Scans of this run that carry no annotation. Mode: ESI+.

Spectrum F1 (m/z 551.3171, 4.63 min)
- 137.0966 11
- 184.0746 20
- 205.1308 10
- 227.1348 13
- 245.1359 16
- 251.1272 12
- 290.2077 9
- 308.2266 15
- 323.1789 11
- 333.1587 11
- 335.1824 16
- 337.1116 17
- 339.1234 10
- 351.2155 16
- 359.1451 23
- 401.2156 11
- 435.2289 13
- 533.3104 15
- 548.3455 13
- 549.2956 72
- 549.3697 60
- 551.3178 100

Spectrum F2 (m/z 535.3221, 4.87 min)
- 184.0733 15
- 189.1093 8
- 231.1229 8
- 245.1376 9
- 335.1810 6
- 355.2069 5
- 387.2429 6
- 393.2248 7
- 417.2256 5
- 419.2423 26
- 420.2385 6
- 477.2791 13
- 499.3022 6
- 501.3055 5
- 516.2938 5
- 517.3052 6
- 518.3220 9
- 519.3190 10
- 520.3149 7
- 533.3050 45
- 533.4025 5
- 535.3218 100

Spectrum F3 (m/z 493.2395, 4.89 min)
- 99.0420 2
- 125.1012 4
- 143.1070 5
- 149.0952 2
- 163.1159 2
- 165.0910 2
- 209.1523 4
- 211.0938 4
- 227.1283 3
- 229.1397 3
- 245.1369 3
- 249.1092 26
- 293.2130 3
- 305.1339 8
- 459.3185 3
- 473.2827 3
- 474.3345 3
- 477.2908 2
- 477.3350 2
- 478.3312 2
- 491.2928 15
- 493.2404 100

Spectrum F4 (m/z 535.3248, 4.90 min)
- 177.0539 12
- 184.0736 54
- 219.1014 10
- 227.1220 5
- 245.1376 6
- 249.1523 8
- 309.1691 5
- 335.1848 8
- 345.1922 6
- 387.2369 5
- 394.2307 5
- 417.2223 4
- 419.2372 24
- 420.2424 5
- 501.3009 5
- 515.2756 4
- 517.3116 10
- 518.3223 35
- 519.3321 16
- 520.3254 4
- 533.3068 37
- 535.3240 100

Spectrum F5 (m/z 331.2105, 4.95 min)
- 105.0320 8
- 107.0890 4
- 119.0846 5
- 123.1124 5
- 125.0946 8
- 149.0591 72
- 150.0618 5
- 155.1068 6
- 167.0713 7
- 177.1254 6
- 189.1097 13
- 199.0312 4
- 277.2178 4
- 279.2330 6
- 295.1905 6
- 295.2287 7
- 312.0868 5
- 313.2081 12
- 315.1274 7
- 315.2256 4
- 329.1881 5
- 331.2067 100

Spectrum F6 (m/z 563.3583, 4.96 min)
- 99.0434 5
- 125.0974 6
- 171.1024 6
- 177.0535 21
- 189.1138 10
- 213.1073 7
- 227.1265 25
- 245.1377 8
- 371.1490 28
- 371.2413 8
- 373.1942 5
- 397.2176 9
- 415.2289 20
- 447.2697 10
- 525.2722 9
- 543.2836 15
- 544.2836 7
- 545.3012 5
- 547.3546 6
- 561.2706 5
- 561.3392 46
- 563.3545 100

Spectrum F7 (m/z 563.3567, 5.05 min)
- 125.0971 4
- 189.1122 4
- 227.1263 11
- 245.1414 5
- 316.2843 5
- 319.1928 4
- 341.1996 4
- 351.2163 5
- 359.2041 8
- 363.2151 5
- 371.1479 5
- 371.2448 4
- 373.2176 5
- 401.2250 6
- 447.2709 6
- 527.3221 6
- 529.2982 10
- 530.2957 5
- 545.3507 6
- 547.3076 7
- 561.3404 52
- 563.3560 100

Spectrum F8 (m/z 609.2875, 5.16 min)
- 125.0935 5
- 149.0994 4
- 189.1107 7
- 193.1222 4
- 209.0762 5
- 227.1265 14
- 245.1405 4
- 337.2333 5
- 363.2179 5
- 387.2271 4
- 401.2128 5
- 421.1787 5
- 423.2003 9
- 437.2143 7
- 575.3596 4
- 589.3449 4
- 591.3719 6
- 593.3464 4
- 606.4059 7
- 607.2557 4
- 607.3240 18
- 609.2873 100

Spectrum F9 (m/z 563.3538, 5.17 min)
- 125.0963 19
- 171.1008 17
- 175.0971 16
- 189.1095 54
- 213.1119 30
- 227.1267 45
- 231.1246 16
- 245.1388 28
- 355.2119 36
- 369.2220 17
- 373.2216 66
- 374.2243 13
- 387.2365 30
- 388.2437 13
- 401.2151 58
- 415.2317 13
- 525.3040 24
- 526.3077 15
- 543.3161 85
- 544.3177 26
- 561.3352 65
- 563.3530 100

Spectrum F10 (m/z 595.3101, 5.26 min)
- 111.0794 4
- 125.0969 3
- 143.1063 3
- 167.1042 3
- 197.1322 3
- 209.0758 3
- 227.1287 10
- 233.1135 3
- 279.1502 3
- 293.1682 3
- 333.1652 4
- 407.2055 7
- 409.2208 7
- 535.3148 3
- 557.3278 4
- 559.3299 4
- 561.3821 4
- 575.3183 4
- 592.3276 7
- 592.3658 5
- 593.3308 27
- 595.3140 100

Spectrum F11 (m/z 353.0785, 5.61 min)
- 81.0701 18
- 83.0892 13
- 96.0881 14
- 101.0577 15
- 123.0825 31
- 158.1334 17
- 182.0811 17
- 195.1033 20
- 205.1185 19
- 211.1373 15
- 219.1366 14
- 238.1796 15
- 287.2421 18
- 291.1971 14
- 333.2050 63
- 335.1729 17
- 335.2429 17
- 337.1919 17
- 338.2313 13
- 341.1386 20
- 351.2140 58
- 353.0793 100

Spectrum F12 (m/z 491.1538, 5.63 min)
- 105.0324 20
- 149.0596 25
- 160.9944 6
- 179.0038 3
- 184.0751 3
- 197.0097 5
- 215.0223 4
- 249.0429 3
- 285.0656 6
- 333.1456 4
- 334.0959 100
- 335.1005 7
- 371.0796 8
- 389.0866 4
- 391.0973 3
- 437.3391 3
- 475.1049 16
- 476.1102 4
- 488.3122 4
- 489.2539 4
- 489.2889 5
- 489.3247 5

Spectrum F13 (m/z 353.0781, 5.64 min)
- 85.0260 12
- 121.1019 10
- 123.0444 12
- 124.9858 11
- 135.1180 10
- 162.0257 12
- 167.1340 11
- 175.1445 15
- 191.1256 13
- 194.0854 15
- 205.1305 16
- 219.1031 12
- 237.1454 12
- 239.1502 13
- 245.1493 11
- 289.1486 11
- 335.1974 13
- 335.2253 13
- 337.1055 15
- 351.2118 85
- 351.2557 15
- 353.0790 100

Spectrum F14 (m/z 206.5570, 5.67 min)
- 105.0336 100
- 121.0992 10
- 124.0849 14
- 131.0723 14
- 163.1091 14
- 164.1467 8
- 164.9850 14
- 165.9993 16
- 195.0547 12
- 197.0107 60
- 204.0406 17

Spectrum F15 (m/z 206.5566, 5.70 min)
- 105.0335 100
- 106.0410 12
- 160.9920 13
- 195.0505 22
- 197.0087 35

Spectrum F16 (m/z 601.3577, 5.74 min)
- 171.1063 20
- 189.1166 22
- 213.1114 22
- 227.1280 100
- 245.1359 27
- 253.1427 53
- 293.2120 37
- 337.1084 35
- 383.2101 20
- 387.2362 28
- 395.2424 36
- 397.2202 46
- 413.2494 24
- 415.2335 42
- 425.2541 43
- 565.3323 21
- 567.3123 49
- 569.3322 34
- 581.3348 34
- 583.3527 32
- 598.3757 20
- 599.3564 55

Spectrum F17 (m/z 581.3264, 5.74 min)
- 107.0951 4
- 183.1025 6
- 189.1098 4
- 228.1296 4
- 245.1399 4
- 265.1394 5
- 267.1574 21
- 268.1667 4
- 295.2218 4
- 337.1048 18
- 337.2000 5
- 338.1040 6
- 393.2229 6
- 409.2203 6
- 421.2201 5
- 426.2458 4
- 547.3613 4
- 563.3116 4
- 565.3231 6
- 578.3442 8
- 579.3506 29
- 581.3305 100

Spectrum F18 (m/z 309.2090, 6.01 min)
- 99.0792 6
- 105.0321 4
- 117.0907 9
- 163.0746 5
- 163.1117 5
- 165.0897 9
- 175.1109 6
- 177.1245 7
- 179.1057 4
- 193.1221 100
- 194.1253 7
- 209.0310 5
- 245.2126 4
- 263.2051 6
- 273.1889 7
- 291.1955 58
- 292.2054 10
- 293.2090 12
- 307.0880 4
- 307.1804 5
- 307.2272 6
- 309.2090 11

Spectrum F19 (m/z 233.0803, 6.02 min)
- 85.0636 9
- 95.0835 5
- 111.1193 7
- 117.0928 8
- 133.1017 9
- 173.0871 8
- 178.1608 6
- 179.1054 9
- 188.0692 10
- 192.1020 8
- 193.0327 7
- 197.1130 8
- 215.1408 13
- 215.1772 10
- 217.1085 16
- 218.1135 5
- 219.9235 6
- 233.0792 100

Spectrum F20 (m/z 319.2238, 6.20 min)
- 95.0510 3
- 106.0833 3
- 107.0706 4
- 109.0981 3
- 109.1120 3
- 113.0947 3
- 113.1364 3
- 123.1126 3
- 144.0482 4
- 148.0702 3
- 165.1210 5
- 181.0885 3
- 255.1573 4
- 255.2043 3
- 276.0794 3
- 282.1174 4
- 285.2454 3
- 301.2208 13
- 303.2033 6
- 317.2034 6
- 317.2494 3
- 319.2226 100

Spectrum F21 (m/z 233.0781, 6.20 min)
- 93.0697 13
- 109.1005 13
- 125.0860 13
- 147.1576 7
- 171.0786 6
- 173.0869 11
- 197.1146 7
- 206.0993 9
- 212.1262 10
- 215.0257 6
- 215.1232 18
- 217.1111 8
- 231.0119 6
- 233.0800 100

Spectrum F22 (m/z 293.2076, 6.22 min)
- 90.0641 6
- 101.0576 6
- 135.1189 5
- 153.0932 5
- 163.1570 5
- 173.1143 5
- 191.1163 5
- 207.1784 5
- 211.1327 5
- 215.1076 6
- 216.1501 6
- 217.1191 5
- 221.1268 7
- 257.1954 5
- 275.1011 5
- 275.2045 6
- 276.1876 5
- 277.2244 8
- 288.1579 5
- 291.1634 9
- 291.1913 32
- 293.2087 100

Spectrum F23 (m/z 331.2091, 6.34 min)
- 119.0920 3
- 137.1346 2
- 149.0603 20
- 150.0651 2
- 154.0710 2
- 155.1072 6
- 159.1153 3
- 181.1262 2
- 187.1178 3
- 197.1562 3
- 245.1299 2
- 249.2194 3
- 271.2202 3
- 272.1623 2
- 273.1690 2
- 275.2090 2
- 277.2071 2
- 305.1723 3
- 314.2342 3
- 329.1924 3
- 329.3311 2
- 331.2092 100

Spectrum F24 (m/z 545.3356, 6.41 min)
- 125.0972 17
- 127.1133 17
- 163.0733 12
- 171.1011 10
- 189.1125 56
- 213.1127 55
- 227.1278 66
- 283.1704 11
- 357.2280 60
- 358.2287 14
- 371.2409 53
- 383.2063 62
- 384.2141 10
- 401.2164 60
- 402.2211 27
- 509.3384 11
- 527.3194 100
- 528.3223 25
- 529.3352 12
- 543.3004 12
- 543.3332 19
- 545.3434 69

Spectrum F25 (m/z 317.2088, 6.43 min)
- 95.0837 2
- 97.1028 4
- 105.0358 2
- 113.0973 2
- 123.0793 2
- 149.0584 22
- 149.1305 4
- 150.0622 3
- 151.0619 2
- 151.1079 2
- 157.1255 2
- 179.1382 2
- 179.1821 3
- 245.0666 3
- 245.2235 6
- 253.2159 2
- 263.2365 8
- 270.2197 2
- 270.2497 2
- 281.1377 2
- 315.1838 2
- 317.2078 100

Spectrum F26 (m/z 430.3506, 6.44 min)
- 123.1174 3
- 149.0683 3
- 158.0739 2
- 167.1059 3
- 171.0819 2
- 269.1586 2
- 270.2210 2
- 272.1552 2
- 273.1735 3
- 277.1834 2
- 300.1687 2
- 309.2784 100
- 310.2802 31
- 311.2868 4
- 365.1350 5
- 395.2786 5
- 411.2866 3
- 428.3779 5
- 430.3523 61

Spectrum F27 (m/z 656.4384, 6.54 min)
- 89.0599 14
- 133.0862 26
- 177.1108 21
- 221.1397 11
- 227.1255 16
- 227.1967 13
- 247.2020 24
- 291.2310 23
- 365.1366 19
- 407.2033 15
- 451.3189 18
- 467.3212 12
- 619.3948 12
- 637.4108 11
- 637.4352 14
- 639.4179 15
- 647.9183 17
- 648.4290 13
- 653.4006 30
- 654.4015 15
- 654.4449 11
- 656.4363 100

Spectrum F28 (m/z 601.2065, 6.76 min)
- 133.0849 2
- 149.0619 1
- 163.0752 1
- 177.1135 1
- 199.1532 1
- 227.1277 2
- 233.0777 10
- 234.0827 1
- 245.1433 1
- 261.1106 1
- 293.2126 1
- 381.0958 18
- 382.0993 2
- 413.2734 1
- 479.1654 6
- 480.1730 2
- 563.4258 1
- 581.4078 1
- 583.4301 1
- 599.3535 1
- 599.4276 1
- 601.2057 100

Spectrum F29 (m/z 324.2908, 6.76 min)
- 93.0705 3
- 109.0655 4
- 123.1146 7
- 125.0946 5
- 137.1304 5
- 147.1137 4
- 155.1426 3
- 167.0658 4
- 175.1339 3
- 180.1121 3
- 183.0969 4
- 193.1164 3
- 203.1455 3
- 210.1918 3
- 263.2499 3
- 305.2513 7
- 306.2774 6
- 307.2679 6
- 309.0912 3
- 309.2296 8
- 322.1531 3
- 324.2923 100

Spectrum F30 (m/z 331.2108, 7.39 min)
- 93.0686 2
- 97.1003 4
- 98.1075 2
- 105.0314 3
- 117.0882 4
- 121.0674 2
- 149.0589 45
- 150.0630 5
- 151.0977 5
- 160.9912 2
- 167.1834 2
- 169.1283 2
- 171.1371 3
- 197.1993 2
- 213.1494 2
- 239.2337 11
- 249.1450 3
- 293.2891 3
- 313.2698 8
- 314.2408 2
- 329.1963 8
- 331.2099 100

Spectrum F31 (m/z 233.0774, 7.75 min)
- 101.0564 12
- 123.0822 9
- 124.0881 13
- 133.1017 20
- 151.0766 13
- 192.1919 4
- 217.1092 10
- 233.0786 100

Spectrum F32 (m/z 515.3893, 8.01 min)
- 123.0791 2
- 125.0968 5
- 153.0912 2
- 171.1057 2
- 189.1093 9
- 213.1128 4
- 225.1108 2
- 227.1270 22
- 231.1209 3
- 243.1200 6
- 244.1274 2
- 245.1390 24
- 313.2730 41
- 339.2878 6
- 481.3523 8
- 482.3515 2
- 483.3679 22
- 495.3729 8
- 496.3734 6
- 497.3718 2
- 513.3511 8
- 515.3889 100

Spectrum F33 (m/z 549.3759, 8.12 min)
- 99.0435 5
- 109.1004 4
- 117.0938 4
- 163.1166 3
- 175.1358 2
- 176.1508 2
- 195.0646 3
- 211.0895 6
- 235.1316 3
- 255.1603 2
- 297.2744 3
- 339.3024 4
- 381.1954 4
- 403.2420 3
- 405.3578 2
- 435.3157 3
- 467.2944 2
- 515.4136 2
- 546.3475 7
- 546.3918 3
- 547.3615 22
- 549.3779 100

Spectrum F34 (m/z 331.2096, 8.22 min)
- 81.0704 2
- 95.0832 2
- 105.0329 2
- 112.0834 3
- 113.0259 1
- 117.0715 2
- 129.0794 2
- 145.0625 2
- 149.0603 25
- 149.1231 2
- 150.0590 2
- 177.1881 2
- 201.1258 3
- 204.1779 2
- 223.1316 3
- 248.2498 4
- 255.1102 2
- 311.3000 3
- 315.1172 2
- 329.1920 6
- 329.2780 2
- 331.2088 100

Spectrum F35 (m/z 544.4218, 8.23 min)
- 107.0862 15
- 167.1057 15
- 181.0922 15
- 189.1114 28
- 227.1267 49
- 233.1118 14
- 245.1377 93
- 267.2659 18
- 269.1401 18
- 313.2764 16
- 321.2490 17
- 339.2861 68
- 340.2968 18
- 353.3074 22
- 389.2533 16
- 507.3613 26
- 509.3884 100
- 510.3861 42
- 511.3769 25
- 525.3874 27
- 542.3972 30
- 542.4464 20

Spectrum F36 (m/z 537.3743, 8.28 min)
- 99.0794 4
- 109.1020 5
- 133.0850 8
- 151.1414 4
- 161.0937 7
- 169.1375 4
- 175.1361 8
- 193.1192 5
- 211.0918 5
- 211.1311 4
- 225.1068 5
- 282.2794 14
- 283.2810 7
- 284.1539 4
- 311.2976 6
- 327.2845 5
- 493.3962 4
- 518.3475 4
- 534.3834 13
- 535.3616 26
- 535.3900 25
- 537.3758 100

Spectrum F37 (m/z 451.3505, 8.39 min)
- 93.0697 6
- 111.0405 5
- 135.0831 9
- 141.0890 6
- 156.9768 5
- 177.1637 15
- 187.1468 8
- 189.1560 6
- 191.1798 7
- 195.1195 8
- 209.1118 5
- 239.1805 6
- 281.1624 5
- 391.3301 7
- 396.3067 7
- 405.3694 6
- 414.3408 13
- 433.3265 10
- 435.3497 5
- 449.3256 100
- 449.3835 6
- 451.3441 85

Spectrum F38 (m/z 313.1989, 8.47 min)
- 89.0649 5
- 111.0436 7
- 123.0827 5
- 127.1143 6
- 137.1306 7
- 144.1364 4
- 149.0585 21
- 166.9633 7
- 205.0159 4
- 211.2017 6
- 259.1322 2
- 271.1125 7
- 271.1619 7
- 279.1943 7
- 294.1778 5
- 295.1886 9
- 297.2314 9
- 298.2598 2
- 313.1990 100

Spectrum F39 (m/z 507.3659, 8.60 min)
- 89.0607 2
- 95.0287 2
- 111.0428 2
- 117.0900 3
- 127.0817 2
- 137.0955 2
- 139.1069 2
- 194.1371 2
- 225.1123 2
- 227.1326 4
- 251.1647 2
- 313.2726 2
- 336.2620 3
- 373.7145 2
- 377.2113 3
- 419.2123 3
- 491.3758 4
- 499.8534 3
- 504.3698 4
- 505.3381 13
- 505.4435 2
- 507.3644 100

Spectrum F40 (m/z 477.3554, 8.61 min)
- 93.0731 10
- 95.0850 4
- 107.0882 5
- 133.0973 5
- 135.1147 4
- 159.0832 5
- 190.0854 4
- 193.1991 5
- 203.1501 4
- 219.1026 5
- 223.1298 4
- 235.1382 4
- 263.1367 4
- 271.1674 5
- 311.3015 14
- 358.2244 4
- 428.2393 4
- 442.3546 4
- 461.2950 4
- 474.3361 4
- 475.3376 28
- 477.3547 100

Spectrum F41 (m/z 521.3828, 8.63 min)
- 115.0743 4
- 120.0844 3
- 135.0839 4
- 135.1203 3
- 153.0908 3
- 161.0936 3
- 181.0877 6
- 201.1304 4
- 209.1137 9
- 210.1176 4
- 217.1852 5
- 258.1991 4
- 265.1336 4
- 267.2659 4
- 270.1857 3
- 469.1649 4
- 483.3719 4
- 483.4086 4
- 505.3928 3
- 506.4484 4
- 519.3617 31
- 521.3804 100

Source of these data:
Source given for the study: Homo sapiens
Instrument: maXis
Preparation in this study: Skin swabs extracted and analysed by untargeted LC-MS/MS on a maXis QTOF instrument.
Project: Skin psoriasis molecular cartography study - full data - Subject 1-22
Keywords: Skin, Psoriasis
